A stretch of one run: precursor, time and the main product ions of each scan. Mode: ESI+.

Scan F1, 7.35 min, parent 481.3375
#ProductMz,I
85.101,47
87.042,50
89.058,267
133.087,99
177.112,151
199.122,64
221.141,59
239.238,68
283.262,999
284.267,285
285.270,69
309.191,41
479.333,317

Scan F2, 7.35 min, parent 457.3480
#ProductMz,I
85.069,40
89.059,91
155.104,48
159.110,59
195.107,49
205.085,56
283.262,227
291.097,45
307.258,110
317.908,54
319.189,38
327.198,46
335.312,54
430.305,40
444.817,48
454.452,43
455.335,48
457.348,999

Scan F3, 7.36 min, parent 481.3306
#ProductMz,I
87.043,46
89.060,133
133.085,230
177.111,118
199.125,43
283.263,999
284.265,219
479.331,100

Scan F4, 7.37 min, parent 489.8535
#ProductMz,I
89.063,42
133.086,258
171.137,138
188.106,42
199.127,60
283.263,999
284.266,206
487.326,42
488.302,81

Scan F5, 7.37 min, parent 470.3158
#ProductMz,I
87.048,47
89.060,79
117.093,51
133.085,132
175.089,42
177.114,73
186.139,45
210.119,46
239.236,103
243.124,47
275.186,43
283.264,999
284.270,240
285.217,46
285.277,45
307.215,69
432.677,45

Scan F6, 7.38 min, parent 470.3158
#ProductMz,I
85.104,95
89.058,151
95.086,81
133.087,105
166.092,76
239.235,120
283.263,999
284.268,262
327.192,58
468.375,76
470.311,65

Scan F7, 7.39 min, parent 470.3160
#ProductMz,I
89.062,54
239.234,47
283.262,999
284.265,142
470.310,62

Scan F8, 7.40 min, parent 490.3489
#ProductMz,I
89.061,88
109.097,55
133.087,115
135.116,52
166.092,60
171.133,56
239.242,82
283.263,999
284.268,117
488.301,110
488.795,174

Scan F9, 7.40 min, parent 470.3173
#ProductMz,I
81.071,46
89.059,59
133.086,77
166.090,69
177.111,55
239.236,91
283.263,999
284.268,128
285.265,45
470.315,56

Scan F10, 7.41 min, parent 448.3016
#ProductMz,I
87.044,42
89.063,61
95.087,45
98.985,218
117.090,42
129.899,44
133.087,128
177.111,59
239.236,236
240.246,78
255.231,87
259.177,44
283.264,999
283.901,48
284.255,83
329.189,68
391.171,63
415.251,50

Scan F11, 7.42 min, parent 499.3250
#ProductMz,I
89.062,30
123.126,23
133.090,48
165.165,22
171.139,18
199.126,18
221.133,18
239.236,26
254.136,22
276.159,29
283.264,259
284.269,110
351.237,18
377.210,20
382.293,20
496.334,23
497.318,58
499.325,999

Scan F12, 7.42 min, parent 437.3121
#ProductMz,I
89.058,168
98.983,189
123.115,41
131.070,58
133.084,185
177.120,47
239.233,67
283.262,999
284.264,164
435.277,59
435.307,65

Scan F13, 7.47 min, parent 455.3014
#ProductMz,I
149.134,90
171.139,134
181.029,78
195.147,70
199.172,84
227.191,56
240.237,53
271.238,59
283.261,199
396.232,81
411.276,45
455.297,999

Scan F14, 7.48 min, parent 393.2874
#ProductMz,I
81.070,135
96.090,97
133.082,97
135.121,52
177.112,100
221.226,71
239.242,110
275.901,71
283.261,999
293.110,68
348.228,87
390.742,77

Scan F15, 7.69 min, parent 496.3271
#ProductMz,I
89.062,192
98.985,330
101.098,84
133.085,108
177.107,116
187.058,101
199.125,180
272.830,86
276.137,89
283.265,999
284.267,96
457.338,106
477.376,182
478.378,138
484.359,106
494.438,84
494.574,212
496.332,684

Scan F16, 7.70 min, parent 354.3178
#ProductMz,I
75.022,104
76.998,101
95.014,104
100.060,114
102.042,166
103.059,132
113.079,177
117.072,326
121.069,108
123.112,111
131.054,104
131.088,97
132.095,101
313.297,264
331.268,302
331.301,937
332.299,257
354.320,999

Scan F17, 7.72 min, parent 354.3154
#ProductMz,I
77.004,122
95.015,78
95.084,107
107.054,80
116.057,60
117.074,169
125.135,60
129.074,146
131.089,64
133.084,64
142.153,53
147.078,95
267.300,53
291.265,71
313.291,429
331.304,999
332.308,140
354.319,475

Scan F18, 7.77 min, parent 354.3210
#ProductMz,I
75.029,90
77.004,221
85.046,179
95.015,179
97.046,97
99.063,150
107.050,184
111.058,99
148.093,97
149.109,99
235.238,90
313.289,223
314.293,92
314.311,95
331.302,999
332.301,289
349.316,104
354.318,936

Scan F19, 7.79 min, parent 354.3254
#ProductMz,I
75.025,121
77.004,148
95.015,105
111.113,71
131.089,71
132.089,65
143.090,125
145.084,61
235.263,69
291.845,71
313.288,176
314.301,63
324.290,121
331.302,999
332.307,311
332.367,63
333.304,105
349.317,173

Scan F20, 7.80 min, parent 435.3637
#ProductMz,I
98.984,999
100.899,45
109.102,80
115.072,47
116.993,130
138.986,45
155.009,50
169.201,42
177.110,75
197.010,47
267.171,111
269.095,47
283.260,119
377.261,62
433.364,48

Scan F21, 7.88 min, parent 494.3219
#ProductMz,I
87.046,95
98.985,186
127.116,114
153.129,111
171.138,999
177.113,212
189.071,98
199.170,183
227.204,346
228.205,140
236.170,118
297.274,340
311.297,685
315.307,121
419.222,98
451.390,98
477.403,101
494.318,575

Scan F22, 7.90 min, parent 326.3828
#ProductMz,I
98.981,215
184.205,181
186.222,999
216.037,188
261.888,154
284.299,208
309.274,127
324.330,261

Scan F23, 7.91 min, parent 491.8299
#ProductMz,I
89.059,67
102.064,54
133.084,150
168.109,50
171.138,140
177.109,125
199.168,75
221.130,47
227.204,44
297.276,163
306.710,66
309.194,58
311.295,999
312.301,157
377.194,75
477.901,45
484.331,42
489.308,49

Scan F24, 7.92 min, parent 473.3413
#ProductMz,I
89.060,271
90.063,63
94.073,42
133.083,190
155.101,54
171.137,48
177.114,248
195.121,41
199.169,78
221.136,47
227.199,143
228.210,51
267.271,68
311.295,999
312.297,384
313.299,41
471.335,139

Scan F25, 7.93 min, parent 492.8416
#ProductMz,I
89.060,254
133.084,269
175.098,45
177.112,89
221.136,40
297.278,84
311.295,999
312.297,178
415.244,41

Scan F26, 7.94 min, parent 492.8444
#ProductMz,I
89.060,148
133.085,142
177.109,137
297.279,57
311.293,999
312.298,145

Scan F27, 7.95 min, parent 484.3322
#ProductMz,I
85.103,66
89.059,40
133.083,47
188.109,49
210.116,47
267.270,101
311.294,999
312.297,352

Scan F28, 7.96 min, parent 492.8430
#ProductMz,I
89.059,288
124.082,44
133.085,248
134.086,45
177.112,126
219.127,43
221.137,50
297.285,90
311.293,999
312.272,53
312.295,105
441.266,55

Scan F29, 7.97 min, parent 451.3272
#ProductMz,I
89.059,345
98.983,106
111.113,59
131.081,44
133.085,298
171.140,73
175.094,52
177.111,80
199.125,45
221.137,44
267.273,46
268.273,45
309.193,52
311.240,49
311.293,999
312.298,236
313.311,54
335.947,45

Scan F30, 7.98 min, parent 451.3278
#ProductMz,I
80.055,63
89.058,140
133.086,250
137.131,56
177.114,139
178.112,46
183.172,111
199.119,52
239.169,50
267.266,66
311.295,999
312.294,150
313.300,49
449.198,51

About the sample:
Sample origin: Homo sapiens
Instrument: maXis
Study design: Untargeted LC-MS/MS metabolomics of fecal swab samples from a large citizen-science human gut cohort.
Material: feces
Extract: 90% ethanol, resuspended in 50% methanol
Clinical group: unhealthy (not otherwise specified)
Data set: AmericanGut3K dataset
MassIVE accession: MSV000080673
